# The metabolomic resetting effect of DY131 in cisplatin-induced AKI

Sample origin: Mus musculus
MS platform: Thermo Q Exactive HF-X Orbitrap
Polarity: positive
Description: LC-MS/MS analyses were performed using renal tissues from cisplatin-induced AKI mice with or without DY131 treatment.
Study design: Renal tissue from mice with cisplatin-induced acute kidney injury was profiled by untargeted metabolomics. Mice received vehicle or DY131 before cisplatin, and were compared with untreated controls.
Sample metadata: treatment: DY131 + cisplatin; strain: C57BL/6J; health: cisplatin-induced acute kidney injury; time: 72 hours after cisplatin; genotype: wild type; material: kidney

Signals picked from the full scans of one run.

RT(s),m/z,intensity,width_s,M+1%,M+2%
25,362.1,8.8e5,3,19,-
25,282.1,8.3e5,5,16,-
26,369.3,5.9e5,3,26,-
29,134.1,5.5e6,4,9,-
29,364.1,7.4e5,4,17,-
29,284.1,4.8e5,3,13,-
30,610.2,1.9e6,3,54,-
30,812.7,1.3e6,3,57,-
30,998.3,1.0e6,3,87,-
31,776.2,3.9e6,4,69,-
31,850.3,3.4e6,4,80,-
31,730.5,3.3e6,4,49,25
31,355.1,2.9e6,4,27,17
31,682.5,2.8e6,4,45,-
31,371.1,2.6e6,4,27,16
31,663.4,2.6e6,4,49,18
31,852.2,2.4e6,4,55,-
31,924.3,2.1e6,4,84,-
31,385.3,2.1e6,5,-,-
31,536.2,1.6e6,4,51,-
31,684.6,1.5e6,4,38,23
31,322.1,1.4e6,4,21,-
31,702.2,1.4e6,3,67,-
31,429.1,1.3e6,4,34,18
31,445.1,1.2e6,4,38,-
31,658.5,1.1e6,4,-,-
31,197.1,1.0e6,5,-,-
31,248.1,9.8e5,4,11,-
31,223.1,9.2e5,4,13,9
31,795.6,8.5e5,4,60,-
31,706.5,7.4e5,4,55,-
31,612.2,6.9e5,3,50,-
31,382.0,6.2e5,4,36,-
31,308.0,6.2e5,4,-,-
31,503.1,6.2e5,4,47,-
31,538.2,5.9e5,4,-,-
31,311.2,5.2e5,5,-,-
31,680.5,4.9e5,4,-,-
32,446.4,2.0e6,3,30,-
32,429.4,1.9e6,4,23,12
32,337.3,1.4e6,5,-,-
32,430.4,9.5e5,5,25,-
32,428.4,7.0e5,3,-,-
32,313.3,6.7e5,5,-,-
33,718.6,8.8e5,4,42,-
33,408.3,8.2e5,6,-,-
34,338.3,5.5e6,4,-,-
34,376.3,2.8e6,3,-,-
34,646.6,2.4e6,5,42,-
34,628.6,2.1e6,5,49,-
34,630.6,7.8e5,4,38,-
34,648.6,7.6e5,5,37,-
34,418.2,4.9e5,5,-,-
35,519.5,5.8e6,3,-,-
35,520.5,5.7e6,3,39,-
35,538.5,3.7e6,3,35,-
35,537.5,3.6e6,3,-,-
35,282.3,2.4e6,3,20,11
35,262.3,1.9e6,3,22,-
35,280.3,1.7e6,4,-,-
35,256.3,8.5e5,4,-,-
35,145.1,8.2e5,4,-,-
35,264.3,6.8e5,4,25,-
35,434.3,4.2e5,5,-,-
36,296.3,3.3e6,5,22,-
36,294.2,6.3e5,3,-,-
36,324.3,5.6e5,5,-,-
36,436.3,4.3e5,4,-,-
37,386.3,1.4e7,4,10,-
37,884.5,8.5e6,4,54,-
37,146.1,4.3e6,3,-,-
37,361.3,2.6e6,4,-,-
37,228.2,1.8e6,4,-,-
37,120.1,1.1e6,4,-,-
37,91.1,6.8e5,4,-,-
37,860.5,6.5e5,3,-,-
38,288.3,1.1e7,3,18,-
38,337.3,1.1e7,4,-,-
38,577.5,5.8e6,3,39,-
38,339.3,4.9e6,3,-,-
38,316.3,4.8e6,3,-,-
38,132.1,1.3e6,4,-,-
38,603.5,1.1e6,3,55,-
38,575.5,8.3e5,4,-,-
38,208.2,6.1e5,3,-,-
38,203.1,4.4e5,12,-,-
38,86.1,4.2e5,4,-,-
39,792.6,9.6e7,4,49,16
39,818.6,2.4e7,4,46,21
39,834.6,1.1e7,4,49,-
39,832.6,8.3e6,4,56,-
39,830.6,7.6e6,4,57,-
39,790.6,6.1e6,4,56,-
39,766.6,5.6e6,5,46,-
39,778.6,1.9e6,5,30,-
39,184.1,1.3e6,3,-,-
39,772.5,9.5e5,6,54,-
39,102.1,6.1e5,4,-,-
39,806.6,7.3e7,5,53,29
39,810.6,1.5e7,5,49,17
